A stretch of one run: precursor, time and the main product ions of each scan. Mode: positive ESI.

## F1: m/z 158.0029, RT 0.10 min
mz,intensity
125.0026,100
128.9508,73
106.9922,43
146.9612,41
135.9453,40
113.9639,34
97.0080,32
153.9558,25
90.9481,19
114.9716,18
90.9771,16
131.9743,15
125.9610,14
107.9507,13
88.9689,10
78.9975,7
108.9598,4
89.9404,4

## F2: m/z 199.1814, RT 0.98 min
mz,intensity
128.9508,100
146.9613,68
158.9634,45
199.1806,44
194.9464,42
135.9454,36
100.0761,29
140.0469,28
153.9559,24
169.0518,23
114.9718,18
177.9564,18
125.0040,15
155.9769,15
176.9832,15
88.9698,15
95.0506,11
158.0049,10

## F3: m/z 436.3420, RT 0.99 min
mz,intensity
149.0253,100
167.0337,17
150.0286,11
276.2404,3
238.7269,3
424.2632,3
272.2183,3
264.1925,3
91.0612,3
288.2297,3
144.1607,2
127.9432,2
81.0038,2

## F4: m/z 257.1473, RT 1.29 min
mz,intensity
140.0700,100
234.9553,16
257.1502,8
141.0732,3
84.9607,3
200.9215,2
217.9615,2
218.9321,2

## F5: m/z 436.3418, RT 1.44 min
mz,intensity
149.0233,100
167.0361,20
150.0285,10
168.0381,3

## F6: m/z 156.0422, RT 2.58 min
mz,intensity
125.0026,100
156.0421,56
106.9923,43
97.0081,30
113.9653,21
115.9645,11
131.9744,11
78.9983,8
126.9555,7
109.1014,7
90.9482,7
97.0660,7
130.0645,5
133.9516,5
95.0869,4
133.9760,4
144.9675,2
111.0820,2

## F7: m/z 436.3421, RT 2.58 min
mz,intensity
149.0233,100
167.0361,22
150.0288,13
140.0693,2
321.0322,2
203.8758,2

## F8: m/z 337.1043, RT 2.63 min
mz,intensity
337.1035,100
149.0729,20
296.1546,5
100.9342,5
93.9094,4

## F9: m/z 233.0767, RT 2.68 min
mz,intensity
233.0764,100
99.9883,40
117.9990,25
206.9808,11
88.0224,10
188.9699,9
136.0095,8
211.9873,7
169.0412,5
229.9990,5
118.0871,5
180.8005,5
89.1248,5

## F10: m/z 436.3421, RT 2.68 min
mz,intensity
149.0232,100
167.0338,14
150.0285,10
140.0688,5
113.1339,3
377.1580,2
238.2401,2
229.1831,2

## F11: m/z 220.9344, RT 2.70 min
mz,intensity
90.9771,100
175.0278,91
193.0383,42
178.1227,38
119.0494,29
163.0412,18
157.0189,13
163.0769,12
174.9864,7
91.0552,7
198.0209,6
176.0325,6
135.0451,5
126.8683,3
198.0033,3

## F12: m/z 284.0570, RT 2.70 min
mz,intensity
261.0416,100
262.0446,22
239.1497,14
89.0610,12
187.0076,9
133.0874,9
245.0717,4
243.0335,4
279.0559,4
240.2353,4
225.0229,4
253.0887,3
263.0835,3
151.9788,2
174.9915,2

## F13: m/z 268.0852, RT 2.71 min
mz,intensity
245.0695,100
227.0587,50
263.0800,46
246.0772,11
105.0343,7
245.0474,5
171.0341,4
228.0646,4
264.0863,4
189.0448,3
209.0505,3
95.0869,3
151.1916,3
111.0824,3
97.0659,2
251.0418,2
125.0610,2
99.1151,2

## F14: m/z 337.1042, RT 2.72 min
mz,intensity
149.0708,100
279.1056,63
261.1074,13
155.1386,13
82.8880,12

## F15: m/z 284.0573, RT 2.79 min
mz,intensity
261.0415,100
262.0443,16
187.0079,10
243.0356,10
225.0206,7
279.0569,6
261.0162,6
89.0609,5
239.1530,4
133.0876,4
217.0843,4
245.0720,4

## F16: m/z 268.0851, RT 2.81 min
mz,intensity
245.0694,100
263.0799,51
227.0586,40
246.0728,14
105.0349,8
245.0471,8
264.0863,3
171.0349,3
189.0453,3
209.0503,2

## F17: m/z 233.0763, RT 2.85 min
mz,intensity
233.0760,100
99.9884,16
117.9991,10
88.0229,9
206.9816,7
188.9694,3
84.9609,3
211.9870,2
118.0877,2
229.9973,2
169.0436,2

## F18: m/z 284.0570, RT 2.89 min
mz,intensity
261.0416,100
262.0446,21
217.0838,19
89.0610,18
133.0879,15
239.1519,14
187.0075,13
243.0333,9
253.0880,7
240.2347,6
192.9664,5
279.0566,4
225.0232,4
245.0734,4
251.9278,3

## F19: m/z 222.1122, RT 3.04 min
mz,intensity
222.1160,100
200.9754,86
155.9746,78
177.9588,53
159.9689,45
119.0493,38
113.9639,37
156.9845,32
141.9588,32
165.0551,32
178.1249,27
93.0712,25
163.0412,19
121.0661,16
174.9954,16
159.9469,13
131.9755,12
137.9651,7

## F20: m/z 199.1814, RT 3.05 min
mz,intensity
128.9508,100
146.9612,83
199.1806,48
135.9471,42
158.9612,41
100.0761,35
114.9717,28
153.9579,27
125.0025,23
125.9613,16
88.9689,16
140.0474,15
176.9742,12
107.9519,11
109.1027,11
83.0868,10
158.0049,10
155.9765,10

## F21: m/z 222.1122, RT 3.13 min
mz,intensity
200.9722,100
155.9745,90
159.9714,71
177.9563,65
178.1252,57
113.9639,55
119.0495,49
141.9605,49
165.0545,37
156.9846,31
163.0408,22
93.0713,21
121.0664,19
199.9982,17
131.9756,17
137.9654,12
91.0554,11
174.9953,10

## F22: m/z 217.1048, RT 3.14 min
mz,intensity
217.1044,100
194.9435,37
80.9487,10
172.9542,6
157.0279,5
212.9556,4
92.0540,3
112.8969,3
119.9703,3
81.0255,3
181.2319,3

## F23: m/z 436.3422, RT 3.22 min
mz,intensity
149.0233,100
167.0362,13
150.0287,11
83.8659,2
202.2019,2

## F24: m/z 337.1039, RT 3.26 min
mz,intensity
337.1031,100
149.0727,18
274.2779,6
309.1017,6
275.0615,6
269.0764,5
296.1538,5
78.0004,4

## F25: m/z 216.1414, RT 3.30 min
mz,intensity
216.1411,100
194.9457,20
157.0259,19
92.0540,12
80.9491,12
212.9543,11
176.1482,10
155.0727,3
125.1498,3
158.0320,3
188.8518,3
135.1195,2

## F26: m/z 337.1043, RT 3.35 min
mz,intensity
337.1042,100
149.0720,11
77.8848,3
153.9935,3
84.1083,3

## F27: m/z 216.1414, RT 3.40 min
mz,intensity
216.1412,100
157.0262,20
194.9425,16
92.0539,12
176.1489,10
80.9488,5
212.9536,5
97.0661,3
209.8977,3
193.9088,2

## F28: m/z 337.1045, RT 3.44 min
mz,intensity
337.1040,100
149.0725,18
291.6859,4
275.7747,4

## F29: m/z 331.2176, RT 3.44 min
mz,intensity
331.2165,100
149.0596,42
105.0343,3
128.9549,2
326.9170,2
182.9126,2
163.8761,2
76.0807,2

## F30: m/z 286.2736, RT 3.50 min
mz,intensity
286.2736,100
101.0610,16
240.2720,5
142.1599,4
184.2076,3
165.1147,3
213.8508,2
149.0978,2

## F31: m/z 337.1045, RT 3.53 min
mz,intensity
337.1043,100
149.0719,17
154.0987,5
180.9254,4
202.1315,4
187.8609,4
88.0592,4
109.0663,4
128.9177,4

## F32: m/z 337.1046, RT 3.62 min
mz,intensity
337.1046,100
291.1108,45
273.1053,39
149.0723,8
255.0938,7
140.0693,5
296.1517,5
265.7835,3
292.1202,3
78.0950,3

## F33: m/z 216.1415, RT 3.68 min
mz,intensity
216.1412,100
157.0260,12
92.0531,9
176.1464,9
194.9454,9
135.1183,7
212.9537,2
153.1286,2
97.0661,2
95.0868,2
80.9490,2
177.1475,2
107.0860,2
199.0554,2
208.2505,1

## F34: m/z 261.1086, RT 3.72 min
mz,intensity
261.1122,100
90.9771,46
149.0251,22
110.0877,6
238.0988,5
75.0601,5
141.0816,4

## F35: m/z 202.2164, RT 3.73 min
mz,intensity
202.2163,100
139.9838,13
184.2084,5
132.9711,2
162.1325,2
78.0380,2
108.0485,2
85.1026,1
81.0708,1
198.1705,1

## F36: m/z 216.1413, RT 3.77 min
mz,intensity
216.1412,100
92.0531,11
176.1466,9
157.0278,8
194.9462,6
80.9492,3
130.0329,2
122.0641,2
95.0865,1
83.0866,1
158.0320,1
143.9756,1

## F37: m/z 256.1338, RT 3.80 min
mz,intensity
140.0681,100
256.1338,33
232.9316,16
176.9391,9
204.9354,8
250.9419,7
142.1243,6
84.9608,5
141.0725,5
81.0710,5
214.9200,5
89.0606,5
95.0864,4
237.1506,4
158.9292,4
123.1182,4
109.1021,3

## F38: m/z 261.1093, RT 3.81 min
mz,intensity
90.9772,100
214.2169,67
149.0249,38
116.0544,13
118.0874,13
218.0140,9
220.9378,9
88.0771,9
171.0034,9

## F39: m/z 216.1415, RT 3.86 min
mz,intensity
216.1413,100
92.0530,13
176.1463,12
157.0280,8
80.9492,7
194.9461,2
95.0867,2
184.1885,1
177.1507,1
151.9384,1
122.0655,1
163.1680,1
130.0332,1

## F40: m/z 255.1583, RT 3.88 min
mz,intensity
140.0681,100
232.9279,22
84.9609,13
250.9409,9
176.9400,6
204.9356,5
158.9288,4
121.1026,3
81.0711,3
196.1405,3
97.0657,3

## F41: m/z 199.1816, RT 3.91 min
mz,intensity
128.9509,100
146.9613,59
199.1805,48
100.0761,39
135.9471,38
158.9636,37
153.9579,25
114.9731,24
176.9743,15
140.0485,15
125.0041,13
88.9697,10
125.9626,10
83.0868,9
114.0562,9
81.0710,8
107.9514,8
177.9579,5

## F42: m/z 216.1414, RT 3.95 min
mz,intensity
216.1411,100
176.1465,13
92.0531,13
157.0282,8
80.9493,6
194.9451,2
177.1504,1
159.9965,1
130.0329,1

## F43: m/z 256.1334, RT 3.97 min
mz,intensity
140.0680,100
256.1342,29
232.9276,18
250.9414,12
84.9605,8
95.0868,5
204.9354,5
176.9399,4
109.1021,4
89.0608,3
83.0867,3
81.0712,3
141.0745,3
111.0821,3
121.1026,3
158.9293,3
116.9422,3
135.1170,2

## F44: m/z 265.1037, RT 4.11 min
mz,intensity
265.1043,100
219.0924,16
237.1037,9
225.0445,8
191.1088,5
168.9911,5
125.0620,5
219.7898,5
104.0235,5
223.0651,4
128.9550,4
152.8993,4

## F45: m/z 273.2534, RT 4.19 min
mz,intensity
228.1958,100
175.1484,44
193.1614,29
109.1023,25
95.0869,24
211.1724,17
229.2001,12
81.0709,9
232.9316,8
257.1548,7
150.1037,7
83.0865,7
176.1534,6
97.1023,5
90.9778,5
215.1068,5
84.9608,5
145.1024,4

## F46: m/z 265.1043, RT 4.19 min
mz,intensity
265.1043,100
220.9091,3
77.0791,2
93.0707,2
125.0620,2
97.0348,2

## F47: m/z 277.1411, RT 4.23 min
mz,intensity
149.0233,100
219.0570,54
213.9257,28
80.9489,14
235.1702,9
90.9778,8
201.0480,6
95.0866,6

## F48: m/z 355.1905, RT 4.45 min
mz,intensity
90.9771,100
220.9341,70
288.9258,27
299.1325,22
308.9056,11
158.9654,9
309.1888,8
213.1447,8
281.1205,7
309.9048,6
149.0608,6
121.1028,5
82.0019,4

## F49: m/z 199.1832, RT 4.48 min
mz,intensity
128.9508,100
146.9612,69
199.1810,62
100.0762,49
158.9636,45
135.9469,35
114.9717,29
153.9579,29
176.9743,26
140.0485,19
109.1026,16
83.0869,15
88.9699,14
107.0869,13
125.9623,13
114.0564,12
107.9519,11
121.1023,7

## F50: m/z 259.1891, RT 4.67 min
mz,intensity
149.0251,100
121.1022,76
177.1656,52
95.0867,47
107.0866,45
187.1499,45
97.0660,37
188.1530,33
237.9109,33
221.1998,31
148.1388,30
123.0815,27
81.0709,27
135.1180,26
97.1021,25

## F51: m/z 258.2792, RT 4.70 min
mz,intensity
258.2789,100
90.0928,3
124.0229,3
95.0868,2
140.0694,2
141.0730,2
251.7193,2
182.0643,2
121.1024,2
81.0711,2
76.0771,2
93.0707,1

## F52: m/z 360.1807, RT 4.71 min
mz,intensity
163.0776,100
263.2394,49
245.2300,45
163.0641,28
103.0265,25
90.9779,25
81.0708,24
189.1146,24
195.8986,22
109.1029,22
161.8204,21
129.1694,19

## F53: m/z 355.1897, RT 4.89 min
mz,intensity
355.1894,100
299.1272,50
90.9771,28
300.1372,19
281.1214,18
308.9001,18
164.0839,17
285.1126,16
220.9382,15
257.0836,13
191.1097,11
213.1451,10
193.1252,10
189.0936,10
163.0770,9
309.1875,4
149.0610,4
177.0938,4

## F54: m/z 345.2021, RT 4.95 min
mz,intensity
345.2036,100
95.0864,13
284.2975,9
305.2121,7
301.1840,7
299.2020,6
109.1024,6
95.0168,6
101.0606,5
80.9490,5
303.1971,5
323.8339,5
287.1657,5
89.0606,4
97.1024,4
181.1606,4
163.1497,4
129.0557,4

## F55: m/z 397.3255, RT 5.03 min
mz,intensity
379.3133,100
380.3170,35
397.3249,33
85.1024,8
296.2985,8
357.1518,5
129.0558,4
111.0453,3
381.3203,3
147.0672,3
321.3280,3
375.2163,2
101.0606,2
211.2302,2

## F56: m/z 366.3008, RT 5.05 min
mz,intensity
366.3002,100
321.2456,70
327.1987,67
303.2365,45
321.2076,14
322.2501,12
303.2021,12
280.2086,11
90.9781,11
95.0870,10
123.1177,9
287.2018,9
81.0712,9
97.0664,7

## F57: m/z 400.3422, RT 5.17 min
mz,intensity
172.1330,100
400.3423,89
296.2942,84
284.2581,68
297.2976,52
285.2611,18
355.1935,11
173.1387,9
309.1877,5
116.0720,4
101.0609,4
95.0868,3
356.1969,3
129.0562,3
109.1020,2
111.9782,2
238.2920,2
135.1181,2

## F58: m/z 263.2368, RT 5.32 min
mz,intensity
95.0859,100
245.2261,95
81.0704,83
109.1015,73
123.1170,36
121.1013,34
135.1168,30
147.1169,30
133.1012,30
107.0857,29
149.1324,29
161.1322,24
93.0704,24
175.1483,22
163.1503,21
119.0858,21
246.2294,21
165.1637,20

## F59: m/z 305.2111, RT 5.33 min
mz,intensity
305.2154,100
245.1899,62
287.2004,53
203.1793,41
95.0870,32
109.1015,31
227.1792,29
259.2097,28
81.0704,24
263.2002,19
289.2207,18
217.1585,18
135.1168,18
133.1029,16
147.1167,16
219.1384,16
288.2035,16
107.0860,15

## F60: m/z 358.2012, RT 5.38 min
mz,intensity
91.0547,100
149.0233,75
163.0776,69
105.0339,22
289.2156,14
274.0569,13
205.0892,10
150.0288,9
194.9764,7
251.0404,7
290.2238,7
92.0591,7
109.1028,6
317.2127,5
201.1665,5
95.0868,3
127.0765,3
279.2353,2

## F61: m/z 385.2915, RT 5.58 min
mz,intensity
345.2410,100
92.0531,83
95.0860,80
81.0711,69
109.1025,51
83.0868,49
97.1028,47
121.1023,25
85.0773,21
123.1181,20
107.0867,19
343.2274,19
344.2303,16
309.2820,14
299.1995,14
324.3306,13
332.3042,12
203.7587,12

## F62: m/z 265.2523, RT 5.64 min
mz,intensity
95.0859,100
83.0861,88
97.1016,84
81.0704,72
85.0289,72
109.1014,71
247.2418,59
135.1168,54
121.1013,53
98.9845,48
123.1169,40
149.1324,36
111.1170,34
107.0858,29
93.0702,26
97.0652,23
85.1017,22
113.0600,22

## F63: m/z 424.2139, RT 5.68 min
mz,intensity
337.1819,100
355.1925,93
335.1664,32
338.1849,27
356.1956,26
336.1681,8
333.1502,7
353.1771,6
339.1841,5
378.2088,4
357.1959,3
243.0674,3
189.0054,3
365.1907,3
257.0822,2

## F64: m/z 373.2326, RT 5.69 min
mz,intensity
327.2267,100
90.9771,64
328.2303,27
373.2377,21
329.2477,8
109.1026,5
327.1925,5
81.0710,4
97.1024,3
95.0866,3
147.1177,2
357.2865,2

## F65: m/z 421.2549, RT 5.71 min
mz,intensity
171.1378,100
421.2532,30
127.1117,29
172.1411,23
149.0233,19
375.2538,18
357.2077,14
195.1254,13
89.0610,11
133.0862,7
335.1917,5
85.1026,5
109.1026,5
376.2603,4
81.0712,3
377.3279,3
95.0864,3
353.2020,2

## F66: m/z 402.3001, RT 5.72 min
mz,intensity
273.1481,100
133.0648,61
329.2106,56
189.1272,29
141.0909,23
274.1515,23
330.2140,15
134.0680,7
129.0183,7
245.1898,7
190.1304,5
185.0805,5
105.0701,4
255.1377,4
171.1378,4
157.0130,4
142.0940,2
347.2215,2

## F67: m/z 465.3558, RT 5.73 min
mz,intensity
465.3550,100
337.1816,13
355.1919,9
89.0602,8
171.1402,8
133.0876,6
239.1486,6
335.1683,4
338.1909,4
85.1025,3
339.1892,3
353.2366,3
356.2018,3
421.3608,3
112.0883,3
447.2441,3
87.0454,2
172.1437,2

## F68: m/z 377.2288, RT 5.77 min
mz,intensity
156.1382,100
100.0761,12
157.1416,11

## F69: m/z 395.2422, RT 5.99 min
mz,intensity
395.2410,100
349.2404,52
331.1833,19
303.2339,13
349.1945,12
173.0125,8
189.0085,7
350.2399,6
81.0710,6
174.9913,6
177.0073,5
333.1740,4
85.0770,4
95.0867,4
97.1023,3
355.3385,3
176.9869,3
89.0610,3

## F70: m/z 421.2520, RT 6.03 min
mz,intensity
357.2083,100
375.2177,48
358.2111,28
355.1929,24
337.1824,21
335.1665,20
359.2101,16
376.2211,14
339.1968,12
377.2206,11
174.9898,8
189.0055,7
356.1960,7
353.1776,7
338.1845,6
173.0131,6
177.0076,5
203.0238,5

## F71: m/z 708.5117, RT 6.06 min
mz,intensity
495.2653,100
439.2026,56
607.3898,47
551.3282,45
663.4525,41
496.2686,39
383.1401,30
608.3936,28
664.4559,24
552.3315,23
440.2067,19
327.0768,11
384.1438,8
497.2704,6
609.4088,4
495.1997,4
665.4675,4
441.2151,3

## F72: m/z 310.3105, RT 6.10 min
mz,intensity
310.3100,100
239.1481,6
89.0611,4
133.0875,3
98.9855,2
95.0865,2
267.1454,1
83.0865,1
81.0711,1
227.1066,1
97.1023,1
209.1204,1
177.1143,1
85.0772,1

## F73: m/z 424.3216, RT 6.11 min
mz,intensity
424.3211,100
361.2048,31
337.1879,30
355.1911,27
379.2144,23
191.0038,18
176.9872,17
335.1715,15
175.0074,12
174.9924,11
362.2119,9
177.0079,7
179.0026,7
359.2152,7
205.0190,7
87.0930,6
360.2159,6
189.0072,6

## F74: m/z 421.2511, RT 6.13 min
mz,intensity
357.2083,100
375.2177,48
358.2112,30
337.1821,25
355.1930,22
359.2101,20
339.1967,19
335.1658,19
376.2212,16
377.2213,12
189.0054,8
174.9926,8
353.1837,7
173.0128,7
356.2039,6
85.0773,6
340.2059,6
336.1767,5

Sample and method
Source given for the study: drinking fountain
Mass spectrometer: Q Exactive
Preparation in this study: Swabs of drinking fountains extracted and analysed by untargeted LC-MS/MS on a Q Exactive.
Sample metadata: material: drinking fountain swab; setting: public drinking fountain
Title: Wide MS Course Human Habitat Group 5
Accession: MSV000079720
